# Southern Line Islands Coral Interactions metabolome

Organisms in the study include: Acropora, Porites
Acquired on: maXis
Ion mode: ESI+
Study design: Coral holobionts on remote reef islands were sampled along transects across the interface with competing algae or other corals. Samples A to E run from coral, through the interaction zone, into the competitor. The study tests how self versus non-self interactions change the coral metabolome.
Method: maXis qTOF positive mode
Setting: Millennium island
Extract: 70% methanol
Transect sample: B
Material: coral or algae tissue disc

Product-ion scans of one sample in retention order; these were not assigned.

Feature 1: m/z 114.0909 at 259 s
LOW: [96.980]
MID: [63.186]
HIGH: [114.088]

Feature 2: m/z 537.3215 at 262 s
MID: [198.894 / 229.135 / 291.044 / 356.812 / 388.863 / 397.815 / 408.316 / 435.120 / 440.029 / 475.992]
HIGH: [294.965 / 342.385 / 358.875 / 368.886 / 378.462 / 378.973 / 392.033 / 537.325]

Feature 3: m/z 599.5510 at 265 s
MID: [133.087 / 144.076 / 157.105 / 319.158 / 331.847 / 339.134 / 346.819 / 384.991 / 414.055 / 427.474 / 459.085 / 460.415 / 487.425 / 488.492 / 488.998 / 524.518 / 596.343]
HIGH: [599.550]

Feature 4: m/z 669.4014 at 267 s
MID: [217.123 / 437.190 / 470.774 / 488.307 / 490.306 / 494.772 / 504.268 / 524.800 / 566.490 / 590.224 / 612.169 / 622.320 / 623.249 / 667.392]
HIGH: [99.054 / 256.079 / 494.218 / 669.407]

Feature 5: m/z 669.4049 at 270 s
MID: [136.070 / 202.067 / 279.125 / 365.229 / 404.848 / 428.981 / 441.223 / 443.882 / 461.908 / 470.243 / 494.789 / 495.285 / 500.846 / 503.009 / 547.271 / 560.621 / 667.401]
HIGH: [669.402]

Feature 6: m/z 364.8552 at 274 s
MID: [102.072 / 133.067 / 134.953 / 185.031 / 226.178 / 235.130 / 237.106 / 257.135 / 266.129 / 276.855 / 301.260 / 305.865 / 336.146]
HIGH: [140.139 / 183.033 / 281.898 / 290.050 / 333.869]

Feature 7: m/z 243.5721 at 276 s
MID: [119.076 / 124.108 / 132.072 / 158.914 / 172.131 / 175.113 / 178.115 / 179.913 / 180.172 / 187.133 / 188.980 / 200.912 / 205.131 / 210.912 / 227.172 / 234.929]
HIGH: [140.140 / 226.176]

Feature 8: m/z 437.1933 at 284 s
MID: [158.074 / 186.999 / 199.020 / 258.183 / 259.079 / 276.888 / 379.760 / 386.887 / 406.793 / 425.234]
HIGH: [95.082 / 188.907 / 255.134 / 286.751 / 325.055 / 363.839 / 421.944 / 437.193]

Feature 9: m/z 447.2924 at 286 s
LOW: [108.929 / 142.048 / 190.126 / 205.128 / 263.141 / 264.159 / 277.207 / 317.194 / 323.159 / 328.873 / 330.376 / 340.910 / 358.838 / 371.774 / 372.857 / 412.825 / 419.230]
HIGH: [447.294]

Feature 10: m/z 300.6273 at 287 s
HIGH: [99.017 / 143.022 / 155.113 / 164.995 / 166.992 / 178.075 / 198.143 / 207.995 / 222.235 / 239.084 / 244.131 / 253.133 / 260.006 / 260.940 / 265.899 / 272.137 / 275.199 / 298.325]

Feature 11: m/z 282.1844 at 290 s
MID: [115.963 / 121.098 / 133.099 / 135.039 / 149.095 / 153.085 / 166.073 / 166.928 / 171.120 / 182.087 / 185.118 / 187.010 / 199.903 / 212.151 / 222.048 / 225.101 / 228.140]
HIGH: [184.112]

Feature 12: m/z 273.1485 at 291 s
HIGH: [45.013 / 106.069 / 126.098 / 155.039 / 157.097 / 160.925 / 173.130 / 177.993 / 182.974 / 186.999 / 194.084 / 203.104 / 216.937 / 229.099 / 231.140 / 244.163 / 253.132 / 253.192]

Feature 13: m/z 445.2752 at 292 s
MID: [127.047 / 156.034 / 169.802 / 178.836 / 216.926 / 237.155 / 238.084 / 241.116 / 258.112 / 299.092 / 326.168 / 331.854 / 348.797 / 349.180 / 354.905 / 399.412 / 401.192]
HIGH: [445.277]

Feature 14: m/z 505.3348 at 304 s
LOW: [188.136 / 261.133 / 263.121 / 268.110 / 294.176 / 318.049 / 320.178 / 338.313 / 340.182 / 371.103 / 389.852 / 424.077 / 464.173 / 470.014 / 490.292 / 502.457 / 503.290]
HIGH: [505.334]

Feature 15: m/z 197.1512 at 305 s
MID: [106.995 / 107.047 / 120.950 / 121.023 / 122.030 / 122.953 / 125.001 / 131.065 / 134.937 / 150.952 / 152.954 / 163.035 / 176.975 / 183.993]
HIGH: [119.048 / 138.952 / 156.967 / 174.973]

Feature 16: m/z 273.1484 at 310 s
MID: [129.025 / 149.954 / 170.054 / 177.030 / 183.009 / 198.109 / 205.128 / 216.950 / 220.045 / 224.027 / 234.950 / 235.114]
HIGH: [44.957 / 107.087 / 197.130 / 223.155 / 231.140 / 244.128]

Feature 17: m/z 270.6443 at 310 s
HIGH: [96.962 / 139.111 / 142.131 / 148.037 / 150.005 / 160.983 / 163.053 / 178.059 / 187.062 / 192.110 / 193.076 / 203.967 / 213.941 / 215.118 / 219.111 / 230.146 / 246.117 / 253.137]

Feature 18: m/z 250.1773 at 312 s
MID: [91.025 / 122.028 / 130.001 / 135.053 / 157.023 / 167.062 / 179.097 / 234.952 / 235.168 / 240.026]
HIGH: [98.975 / 105.078 / 136.989 / 191.939 / 194.112 / 198.931 / 216.938 / 237.158]

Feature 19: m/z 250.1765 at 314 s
MID: [107.080 / 112.038 / 121.087 / 122.057 / 123.101 / 149.063 / 154.972 / 162.936 / 189.060 / 191.933 / 192.875 / 198.925 / 203.113 / 210.150 / 220.195 / 225.968]
HIGH: [212.920 / 234.945]

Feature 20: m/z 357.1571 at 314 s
MID: [112.942 / 124.028 / 156.037 / 169.010 / 200.044 / 201.082 / 219.013 / 219.045 / 222.179 / 228.051 / 244.151 / 267.124 / 276.126 / 285.866 / 311.051 / 315.061]
HIGH: [147.027 / 275.123]

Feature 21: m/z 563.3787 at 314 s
LOW: [235.140 / 261.893 / 294.177]
MID: [128.955 / 133.087 / 185.013 / 267.186 / 278.172 / 279.152 / 291.116 / 333.175 / 334.175 / 390.694 / 449.806 / 467.081 / 494.136 / 503.282]
HIGH: [563.373]

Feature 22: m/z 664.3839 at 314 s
MID: [161.016 / 241.258 / 296.163 / 315.121 / 339.299 / 388.228 / 394.121 / 414.262 / 437.316 / 438.123 / 438.193 / 443.853 / 444.781 / 452.110 / 475.750 / 499.427 / 521.296]
HIGH: [437.192]

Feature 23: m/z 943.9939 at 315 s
MID: [250.184 / 391.277 / 427.178 / 487.099 / 550.639 / 642.476 / 692.739 / 693.819 / 699.592 / 699.650 / 708.348 / 712.013 / 714.915 / 780.678 / 797.900 / 835.441 / 839.669]
HIGH: [944.002]

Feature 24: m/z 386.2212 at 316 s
MID: [135.004 / 151.102 / 170.078 / 196.909 / 200.948 / 229.148 / 256.934 / 270.033 / 308.877 / 340.169 / 384.195]
HIGH: [111.054 / 183.060 / 201.080 / 204.949 / 219.089 / 237.103 / 320.386]

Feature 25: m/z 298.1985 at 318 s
MID: [136.075 / 153.050 / 177.908 / 178.956 / 179.025 / 186.113 / 200.946 / 209.948 / 230.938 / 237.101 / 248.939 / 252.854 / 256.255 / 264.120 / 278.903]
HIGH: [116.031 / 215.084 / 219.089]

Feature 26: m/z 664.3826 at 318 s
LOW: [139.002 / 145.100 / 199.105 / 250.179 / 342.909 / 350.208 / 350.345 / 356.166 / 362.148 / 398.423 / 439.196 / 451.057 / 504.810 / 572.770 / 576.788]
MID: [438.198 / 459.166]
HIGH: [437.193]

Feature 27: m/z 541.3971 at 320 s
MID: [95.084 / 313.244 / 341.086 / 349.266 / 365.987 / 388.471 / 442.484 / 468.187]
HIGH: [101.093 / 117.087 / 275.724 / 345.046 / 386.478 / 398.840 / 432.844 / 437.191 / 438.198 / 458.296]

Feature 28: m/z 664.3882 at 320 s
LOW: [188.081 / 215.075 / 226.893 / 232.838 / 243.147 / 293.102 / 361.924 / 379.125 / 382.076 / 390.214 / 404.280 / 465.001 / 480.074 / 497.156 / 661.400]
MID: [253.174 / 438.196]
HIGH: [437.192]

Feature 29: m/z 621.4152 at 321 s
MID: [196.008 / 235.081 / 272.009 / 276.134 / 332.794 / 347.193 / 361.198 / 376.965 / 415.830 / 424.278 / 458.961 / 499.155 / 533.099 / 546.676 / 579.341]
HIGH: [437.194 / 438.199 / 621.421]

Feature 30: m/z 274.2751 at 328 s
MID: [97.025 / 110.104 / 116.004 / 123.006 / 146.070 / 160.905 / 180.945 / 197.001 / 243.095]
HIGH: [124.988 / 128.984 / 134.940 / 194.909 / 196.917 / 198.938 / 212.230 / 216.939 / 230.251]

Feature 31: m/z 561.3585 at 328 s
MID: [185.099 / 219.116 / 293.048 / 317.184 / 319.211 / 323.153 / 325.066 / 357.154 / 398.892 / 428.862 / 438.190 / 450.997 / 454.831 / 472.331 / 529.081 / 537.238 / 559.341]
HIGH: [561.359]

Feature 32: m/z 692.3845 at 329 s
MID: [117.071 / 121.102 / 133.096 / 163.056 / 198.086 / 243.095 / 251.088 / 259.085 / 311.148 / 325.981 / 351.261 / 358.679 / 453.168 / 523.042 / 610.678]
HIGH: [357.152 / 437.195 / 438.204]

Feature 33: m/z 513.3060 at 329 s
HIGH: [105.994 / 123.075 / 139.122 / 143.089 / 159.117 / 161.102 / 171.117 / 175.111 / 197.130 / 211.173 / 215.180 / 239.170 / 241.191 / 259.207 / 276.121 / 375.383 / 416.972 / 422.350]

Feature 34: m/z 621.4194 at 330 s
MID: [110.067 / 175.100 / 202.067 / 239.176 / 287.875 / 315.160 / 327.158 / 333.153 / 337.077 / 337.187 / 385.198 / 401.010 / 437.188 / 438.198 / 495.211 / 513.590 / 618.212]
HIGH: [621.420]

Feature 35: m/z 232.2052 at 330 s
MID: [101.935 / 107.068 / 118.058 / 118.939 / 132.079 / 134.092 / 138.960 / 151.876 / 161.911 / 185.072 / 191.162 / 194.953 / 201.926]
HIGH: [123.084 / 125.061 / 133.088 / 188.070 / 232.207]

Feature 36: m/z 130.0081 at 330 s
LOW: [92.765]
MID: [75.859 / 103.054]
HIGH: [128.061]

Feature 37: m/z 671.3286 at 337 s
MID: [105.068 / 107.085 / 121.093 / 143.086 / 161.132 / 177.166 / 187.144 / 201.166 / 231.174 / 241.194 / 257.189 / 333.237 / 365.241 / 386.758 / 409.016 / 437.193 / 455.412]
HIGH: [671.328]

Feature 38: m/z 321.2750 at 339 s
LOW: [98.975 / 125.059 / 154.937 / 175.116 / 237.097 / 261.136 / 268.916 / 283.170 / 303.136 / 314.894]
MID: [97.007 / 119.017 / 139.072 / 160.978 / 193.073 / 210.152 / 300.960]
HIGH: [209.150]

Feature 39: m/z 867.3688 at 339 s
MID: [319.165 / 320.122 / 437.192 / 453.240 / 454.122 / 454.171 / 613.268 / 616.026 / 631.005 / 648.867 / 653.067 / 665.290 / 682.432 / 690.718 / 694.772 / 727.174 / 829.876]
HIGH: [453.167]

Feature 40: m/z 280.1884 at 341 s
HIGH: [105.070 / 107.095 / 117.011 / 121.085 / 143.003 / 149.015 / 171.039 / 176.885 / 195.907 / 205.089 / 207.137 / 211.127 / 213.077 / 219.915 / 219.939 / 232.884 / 240.928 / 260.928]

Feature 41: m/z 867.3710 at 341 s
MID: [289.173 / 299.154 / 301.140 / 319.158 / 421.136 / 429.233 / 437.182 / 439.224 / 449.241 / 454.172 / 455.298 / 456.126 / 456.216 / 475.069 / 535.303 / 753.673]
HIGH: [450.317 / 453.165]

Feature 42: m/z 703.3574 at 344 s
MID: [135.083 / 169.098 / 257.183 / 283.036 / 293.172 / 336.095 / 436.005 / 438.192 / 463.188 / 488.295 / 512.783 / 533.315 / 557.714 / 602.004 / 665.752 / 699.363 / 700.355]
HIGH: [437.190]

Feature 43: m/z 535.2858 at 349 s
LOW: [104.106 / 177.118 / 181.006 / 193.054 / 200.137 / 203.138 / 222.069 / 236.154 / 237.051 / 271.130 / 325.019 / 367.134 / 369.985 / 377.186 / 385.151 / 532.283]
MID: [533.265]
HIGH: [535.287]

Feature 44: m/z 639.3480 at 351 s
LOW: [155.093 / 207.992 / 223.111 / 250.121 / 276.293 / 286.981 / 311.250 / 350.148 / 357.169 / 381.143 / 448.966 / 478.989 / 488.699 / 498.884 / 537.081]
MID: [438.190 / 439.207]
HIGH: [437.192]

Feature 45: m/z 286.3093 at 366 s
HIGH: [107.087 / 109.096 / 117.067 / 117.984 / 126.096 / 133.090 / 144.983 / 150.989 / 156.980 / 172.111 / 175.966 / 182.055 / 189.049 / 216.062 / 216.944 / 237.907 / 260.924 / 280.114]

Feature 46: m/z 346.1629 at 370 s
MID: [121.104 / 156.032 / 163.070 / 229.194 / 235.100 / 235.204 / 239.142 / 256.010 / 257.183 / 263.093 / 273.136 / 276.247 / 282.086 / 298.136 / 302.001 / 311.069 / 317.382]
HIGH: [284.122]

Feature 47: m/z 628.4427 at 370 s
MID: [132.097 / 160.126 / 168.116 / 169.082 / 202.067 / 249.146 / 267.134 / 311.148 / 331.224 / 365.127 / 405.173 / 441.650 / 451.078 / 474.024 / 484.993 / 611.432 / 611.525]
HIGH: [610.431]

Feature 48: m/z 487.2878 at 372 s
MID: [104.105 / 132.103 / 151.109 / 178.123 / 184.091 / 228.055 / 233.155 / 240.066 / 242.289 / 282.146 / 293.157 / 295.140 / 305.219 / 311.187 / 326.132 / 401.300 / 464.225]
HIGH: [487.288]

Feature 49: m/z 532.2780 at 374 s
MID: [121.098 / 123.084 / 159.112 / 177.127 / 217.202 / 261.223 / 277.141 / 323.148 / 351.249 / 414.115 / 428.697 / 475.298 / 489.271 / 512.192 / 530.405]
HIGH: [259.203 / 276.128 / 532.281]

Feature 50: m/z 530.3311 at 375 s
HIGH: [132.089 / 133.099 / 135.114 / 137.093 / 145.098 / 149.126 / 156.037 / 164.916 / 192.143 / 195.150 / 237.118 / 241.186 / 248.929 / 266.213 / 267.117 / 276.125 / 277.140 / 333.215]

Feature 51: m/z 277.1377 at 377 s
MID: [121.061 / 134.060 / 158.989 / 160.000 / 166.068 / 177.091 / 180.945 / 205.040 / 218.036 / 221.091]
HIGH: [68.953 / 116.992 / 149.021 / 157.108 / 178.073 / 178.123 / 234.946 / 234.957]

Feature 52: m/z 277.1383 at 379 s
MID: [109.098 / 111.019 / 127.034 / 137.056 / 138.025 / 139.006 / 140.031 / 144.073 / 147.024 / 162.938 / 177.009 / 211.037 / 216.935 / 234.953 / 235.951 / 247.196 / 275.047]
HIGH: [149.022]

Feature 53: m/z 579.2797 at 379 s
MID: [133.044 / 188.983 / 201.869 / 231.007 / 247.117 / 258.279 / 263.083 / 299.154 / 368.921 / 398.848 / 399.353 / 425.214 / 456.892 / 526.288 / 577.279]
HIGH: [353.264 / 354.263 / 577.398]

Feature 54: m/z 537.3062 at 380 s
MID: [104.107 / 109.098 / 135.115 / 149.027 / 153.090 / 195.034 / 213.063 / 251.132 / 259.274 / 302.142 / 305.222 / 331.709 / 354.208 / 416.748 / 480.362 / 534.345 / 535.289]
HIGH: [537.300]

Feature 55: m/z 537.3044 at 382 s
MID: [99.989 / 104.107 / 138.055 / 158.969 / 176.885 / 185.034 / 242.281 / 256.943 / 258.273 / 269.151 / 293.190 / 317.140 / 344.125 / 426.108 / 439.252 / 465.525 / 535.352]
HIGH: [537.302]

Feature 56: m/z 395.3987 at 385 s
MID: [151.112 / 153.090 / 159.117 / 173.144 / 175.108 / 189.090 / 189.126 / 201.008 / 249.181 / 279.053 / 279.298 / 298.308 / 307.162]
HIGH: [119.091 / 138.023 / 140.140 / 163.099 / 257.963]

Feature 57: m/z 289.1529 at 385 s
MID: [105.067 / 130.999 / 134.035 / 146.118 / 147.101 / 158.067 / 162.119 / 167.046 / 214.914 / 215.113 / 216.953 / 219.133 / 221.096 / 249.249]
HIGH: [133.089 / 233.153 / 249.182 / 250.189]

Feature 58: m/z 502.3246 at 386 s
MID: [153.055 / 209.098 / 217.088 / 235.084 / 237.934 / 251.145 / 252.927 / 311.130 / 319.101 / 327.226 / 379.319 / 387.957 / 437.232 / 462.978 / 500.789 / 502.330]
HIGH: [443.251 / 444.255]

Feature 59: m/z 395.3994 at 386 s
MID: [48.998 / 97.025 / 127.122 / 131.090 / 133.101 / 141.143 / 159.115 / 190.164 / 228.783 / 253.189 / 269.020 / 291.044 / 302.893 / 316.854 / 321.312 / 365.268 / 393.149]
HIGH: [140.141]

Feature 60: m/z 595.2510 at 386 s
MID: [159.037 / 161.094 / 167.106 / 175.147 / 215.101 / 228.949 / 283.021 / 292.234 / 318.212 / 331.212 / 347.175 / 406.127 / 406.408 / 413.233 / 463.291 / 498.995 / 507.241]
HIGH: [595.249]
